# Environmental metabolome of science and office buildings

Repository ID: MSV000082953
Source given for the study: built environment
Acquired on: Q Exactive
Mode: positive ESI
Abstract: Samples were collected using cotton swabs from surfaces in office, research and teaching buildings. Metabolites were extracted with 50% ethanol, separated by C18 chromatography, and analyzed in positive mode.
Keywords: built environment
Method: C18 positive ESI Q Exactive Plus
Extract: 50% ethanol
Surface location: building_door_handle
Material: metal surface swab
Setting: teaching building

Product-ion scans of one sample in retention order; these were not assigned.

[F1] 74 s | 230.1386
> 50 %	230.1369, 195.0983, 195.0654, 167.1068, 153.0910, 135.0804, 111.0804, 95.0855, 85.0647
20–50 %	213.1101, 151.0757, 99.0443, 81.0699, 72.0808

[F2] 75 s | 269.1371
> 50 %	269.1357
5–20 %	251.2007, 251.1233, 251.0901, 125.0599, 121.1012, 107.0856, 101.0598, 99.0440, 95.0857, 89.0596, 81.0698, 69.0700, 57.0702

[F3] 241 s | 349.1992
> 50 %	349.1982
≤ 5 %	331.1893, 185.1170, 183.1019, 165.0909, 135.0805, 125.0959, 123.0803, 121.1011, 109.0647, 107.0855, 99.0440, 93.0698, 85.0647

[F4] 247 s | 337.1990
> 50 %	337.1982
≤ 5 %	319.1897, 301.1791, 279.1565, 123.0805, 109.1012, 109.0647, 101.0597, 99.0440, 95.0855, 91.0541, 85.0647, 81.0699, 71.0492

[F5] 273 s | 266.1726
> 50 %	266.1725
5–20 %	249.1483, 231.1380, 209.1170, 127.1116, 123.0804, 121.1011, 119.0855, 109.0648, 107.0855, 99.0440, 95.0855, 93.0699, 81.0699

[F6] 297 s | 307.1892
> 50 %	307.1879
5–20 %	289.1797, 184.2060, 130.0863, 123.0803, 109.0648, 107.0856, 95.0855, 95.0491, 93.0699, 87.0440, 85.0648, 81.0699, 57.0702

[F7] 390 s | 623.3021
> 50 %	623.3025
≤ 5 %	435.3296, 227.1263, 189.1122, 137.1326, 125.0960, 119.0856, 109.1012, 107.0854, 97.1012, 95.0854, 89.0596, 83.0855, 81.0699

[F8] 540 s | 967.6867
> 50 %	967.6881
5–20 %	967.4276, 966.6772

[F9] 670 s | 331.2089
> 50 %	331.2090
≤ 5 %	213.2650, 207.1238, 165.1130, 149.0594, 124.0870, 113.0593, 91.0540, 81.0700, 57.0702

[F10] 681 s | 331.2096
> 50 %	331.2088
≤ 5 %	291.2011, 291.1560, 290.9033, 267.8870, 240.2689, 207.1246, 149.0600, 124.0871, 113.0601, 95.0856, 91.0543, 58.0652

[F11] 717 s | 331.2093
> 50 %	331.2084
≤ 5 %	291.2029, 240.2692, 149.0596, 119.0854, 91.0539

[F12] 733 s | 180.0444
> 50 %	139.9878, 116.9718, 97.9913, 56.9651
20–50 %	116.0019, 113.9636, 111.9683
5–20 %	157.9737, 152.9947, 139.9641, 139.0178, 131.9742, 129.9788, 98.9610
